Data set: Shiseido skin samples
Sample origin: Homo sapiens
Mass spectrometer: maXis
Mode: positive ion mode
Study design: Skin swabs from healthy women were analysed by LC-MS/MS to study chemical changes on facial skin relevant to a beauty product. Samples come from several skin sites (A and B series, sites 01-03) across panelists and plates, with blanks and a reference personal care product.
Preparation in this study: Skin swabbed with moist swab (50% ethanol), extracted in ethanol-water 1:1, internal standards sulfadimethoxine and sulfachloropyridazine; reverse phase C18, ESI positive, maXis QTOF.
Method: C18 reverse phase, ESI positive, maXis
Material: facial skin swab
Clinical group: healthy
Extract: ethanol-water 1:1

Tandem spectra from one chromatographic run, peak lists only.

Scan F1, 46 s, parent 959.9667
959.9620	100
957.9897	9
946.3398	3
943.9818	1
845.0377	6
825.9829	3
467.9393	4
359.9499	4
287.9666	5

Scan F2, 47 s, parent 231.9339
231.9365	100
219.9387	51
213.9273	45
204.9849	27
192.2225	8
191.1145	29
187.1420	4
176.0507	45
142.9801	37
115.0424	16

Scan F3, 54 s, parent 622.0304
622.0311	100
615.5640	1
605.8154	2
585.2118	2
575.9130	3
558.0364	7
543.8960	2
540.0005	12
518.8624	1
492.6664	1
480.9689	2
475.9955	4
458.9851	2
448.8012	3
446.8690	3
429.8426	3
424.9544	3
422.2119	4
419.8491	3
415.9571	3
413.9846	1
411.9789	4
373.9650	4
349.9565	1
336.9411	3
306.8107	2
290.9356	4
289.9425	4
288.9223	3
270.9219	3
268.9923	4
253.0156	2
248.9761	3
239.0766	1
227.9254	3
212.9192	2

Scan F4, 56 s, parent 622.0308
622.0312	100
558.0082	4
543.7352	1
540.0026	13
513.9420	3
488.9156	3
480.9156	3
478.0012	5
465.1815	3
416.9663	4
415.9639	2
414.9825	4
413.9645	2
394.9526	3
393.9600	3
373.9650	3
371.9767	6
361.4180	1
353.9580	3
336.9503	2
333.9529	2
331.9447	2
311.0024	3
290.9272	4
289.9322	2
287.9381	1
274.9305	3
270.9875	2
269.9783	3
267.9412	6
249.1922	1
247.9327	3
246.9042	4
232.9199	2
229.9160	3
227.9186	2

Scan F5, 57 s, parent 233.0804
233.0767	100
216.9518	13
214.9332	18
213.9190	10
196.9224	20

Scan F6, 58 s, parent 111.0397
108.0229	87
97.0300	100
88.0195	14

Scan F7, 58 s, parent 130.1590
130.1604	100
102.9611	2

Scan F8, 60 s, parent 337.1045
337.1064	100
321.0193	4
320.8979	7
319.9061	4
318.8841	7
312.0400	5
306.9350	7
294.9210	6
241.1064	1
217.0970	7
211.1142	9
154.1251	4
151.1049	7
147.0399	7
113.0535	6

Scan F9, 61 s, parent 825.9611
825.9725	100
821.8502	3
715.9622	6
695.9302	7
693.9348	13
661.2172	7
655.3420	7
651.3669	10
583.9353	10
581.9281	6
563.9316	8
503.9649	6
469.9109	9
449.9116	10
358.8839	7
321.9330	8
263.9194	6
246.9172	8
245.8916	7
236.9612	6

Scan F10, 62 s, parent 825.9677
825.9635	100
821.3220	3
811.6599	3
790.0021	6
750.6838	10
730.7374	5
718.7228	8
714.9657	4
713.9833	5
709.0452	7
693.9362	16
685.5662	2
676.5708	2
614.8829	7
585.7116	8
581.9577	15
543.8889	4
377.9221	13
358.9049	12
357.9015	10
272.9357	5
263.8998	8
261.9084	7
259.9397	8
253.9465	14
245.8941	8
157.0894	7

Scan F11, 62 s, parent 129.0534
129.0881	9
129.0540	100
128.1405	53
128.1064	57
128.0696	49
128.0448	73

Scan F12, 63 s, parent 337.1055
337.1054	100
335.1411	11
333.1591	9
319.2825	8
310.1129	15
295.0476	12
287.1148	14
260.9682	8
258.8962	9
257.0294	8
219.0558	14
145.0940	13
96.0779	12

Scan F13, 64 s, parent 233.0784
233.0813	100
213.9198	19
204.0150	14
202.9514	16
196.9059	15
193.9802	2
152.9431	10
143.9926	18
143.0367	22
95.0863	16

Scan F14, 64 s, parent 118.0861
118.0847	100
101.0237	18

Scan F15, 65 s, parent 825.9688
825.9673	100
823.0274	4
736.6827	7
718.9392	6
711.9615	6
695.9316	11
693.9539	14
691.9462	4
678.9241	5
622.0464	9
607.1642	14
584.9679	9
584.8142	5
581.9366	5
579.9318	18
561.9173	6
529.3477	10
503.9302	9
498.6738	1
498.3205	2
469.9143	5
469.7935	8
412.9391	12
355.9088	10
335.9004	9
315.8981	8
314.9949	12
299.9220	7
295.9783	15
280.2935	7
266.8820	9
255.9830	8
250.8876	11
185.9419	6

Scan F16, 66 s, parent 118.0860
118.3753	9
118.2531	12
118.0861	100
117.9637	24

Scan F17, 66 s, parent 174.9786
174.9816	100
157.9955	15
157.9765	18
156.9740	14
154.1024	20
125.0022	19
101.0624	23

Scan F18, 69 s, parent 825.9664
825.9740	100
733.8818	6
715.9006	4
694.9777	2
693.9502	6
689.7236	8
660.9786	4
660.0203	3
602.6965	5
584.9558	6
581.9278	18
579.9244	8
574.4062	11
540.7720	6
494.1833	7
449.8930	8
419.9325	5
357.9002	6
339.8882	10
335.8994	8
335.1694	4
321.9246	6
294.8759	8
267.2109	3
263.9068	10
263.2600	3
254.9206	10
247.9854	4
245.8904	19

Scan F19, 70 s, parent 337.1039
337.1056	100
335.1822	9
332.2259	7
320.9038	4
308.9117	28
302.8872	12
297.3233	8
294.9225	12
290.8883	8
260.8880	11
259.0523	10
183.0263	14

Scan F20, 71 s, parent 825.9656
825.9736	100
823.4561	3
823.1006	2
760.6589	5
755.7015	5
755.4658	2
716.8112	5
712.9667	3
701.1499	6
693.9681	5
693.9373	5
664.7687	6
657.9703	10
631.5714	1
630.8710	10
613.8257	5
582.9370	8
581.9484	15
564.7974	4
512.8218	6
487.9389	7
469.9265	7
467.9238	5
451.9529	8
431.9526	4
408.9000	8
376.9024	6
337.9053	9
335.9091	6
321.9228	6
289.9349	8
253.9413	4

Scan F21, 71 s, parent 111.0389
99.0139	100
88.0334	12

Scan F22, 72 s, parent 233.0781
233.0776	100
224.0265	4
205.0415	14
116.0081	10

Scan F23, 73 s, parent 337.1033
337.1043	100
329.1905	6
326.9200	6
321.0301	6
318.0109	8
303.0587	10
295.2664	6
289.1244	7
277.0470	7
272.8890	7
207.1133	6
151.0967	8
143.1411	7

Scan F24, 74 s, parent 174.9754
158.0006	41
125.0001	100
109.0625	66
106.9859	21

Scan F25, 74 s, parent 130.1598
130.1573	100
113.0581	17
84.0860	16

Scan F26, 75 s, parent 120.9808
120.9813	28
104.0081	15
102.9714	43
97.0278	17
84.9604	100

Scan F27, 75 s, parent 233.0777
233.0769	100
216.9473	5
214.9999	30
213.9270	26
205.9621	22
190.9961	13
185.9337	17
183.9119	10
99.0819	19

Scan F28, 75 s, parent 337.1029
337.1046	100
327.9200	24
320.2833	15
318.1182	14
309.9168	16
308.9138	14
307.1403	14
253.1491	24
247.0438	19
173.1599	19
149.0100	19

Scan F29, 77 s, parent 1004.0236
945.9683	9
944.9959	31
944.6002	5
943.9910	100
943.9188	9
914.9051	4
790.0195	6
789.9786	8
666.8301	8
565.9653	9
383.0948	9
377.9120	9
307.2572	13
84.9117	8
84.0816	13

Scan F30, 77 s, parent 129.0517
129.0520	100

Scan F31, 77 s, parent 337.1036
337.1045	100
335.2255	6
330.9189	11
320.9084	10
318.9191	2
318.1086	9
317.8866	1
312.9466	5
290.0517	12
284.8787	6
280.8879	13
275.2015	12
236.9783	5
221.1403	5
206.0867	14
183.0956	9
162.0483	12

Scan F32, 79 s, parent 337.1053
337.1011	100
329.9452	3
329.8837	3
320.9024	13
318.8941	13
308.9235	10
295.9249	12
294.9229	13
251.1358	13
251.0441	6
245.0724	11
233.0620	14
161.1296	18
102.0644	13

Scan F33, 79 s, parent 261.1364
243.1627	33
243.0324	47
235.1038	48
235.0662	52
217.0782	32
198.1096	100
197.0871	25
188.9767	30
132.1184	31
132.0997	95
129.0663	40

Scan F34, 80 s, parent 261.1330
261.1336	100
259.1107	5
248.9360	4
245.0670	10
244.1231	6
233.0699	7
216.8995	4
215.1400	4
199.0701	5
198.1176	6
198.0536	6
191.9315	3
183.1077	6
180.0879	5
177.0150	5
145.0509	6
132.1210	1

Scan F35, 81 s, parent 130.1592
130.1606	100
111.0418	22

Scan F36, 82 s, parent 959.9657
959.9667	100
957.9958	89
874.6266	22
826.8803	5
812.6605	15
773.1046	9
691.9733	16
687.3690	18
671.6758	17
607.7700	21
551.4968	30
433.9298	15
388.4093	16
377.8705	11
280.9860	16

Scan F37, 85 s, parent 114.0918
114.0921	100
97.0708	7

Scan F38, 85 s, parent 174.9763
174.9745	100
169.0043	15
158.0885	12
156.9707	13
133.9281	11
128.9679	11
114.0982	7
114.0555	10
105.0930	11

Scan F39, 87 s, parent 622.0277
622.0272	100
606.7219	3
574.5306	3
565.4840	4
540.0092	17
514.9725	2
507.7803	3
494.0034	2
482.8805	4
478.0001	4
476.0126	2
457.9937	2
445.0749	3
432.7873	3
416.9607	3
392.8211	4
374.8033	4
369.9679	3
354.9327	6
336.9547	3
332.8757	3
311.9464	3
311.0621	3
311.0053	3
309.9528	5
308.9460	3
285.9505	3
274.9350	3
269.9418	6
254.9259	2
249.8981	2
245.9203	3
243.9788	3
229.9141	3
227.9237	3
118.9778	4

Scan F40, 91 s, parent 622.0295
622.0335	100
592.9867	2
576.9812	4
561.8095	3
558.0195	6
540.0046	12
530.7527	3
526.8255	4
477.9867	4
469.0458	4
462.8749	3
446.8764	3
414.8475	7
411.9907	2
403.9617	2
393.9684	3
391.9814	3
351.9457	2
333.9461	2
331.0081	3
311.9608	7
308.8990	3
307.3587	6
300.9849	3
292.9184	3
290.9459	2
289.9507	2
270.9428	2
250.9138	2
247.9955	2
246.9196	3
227.9601	2
227.9255	2
204.9784	2
185.9433	2
157.8410	3
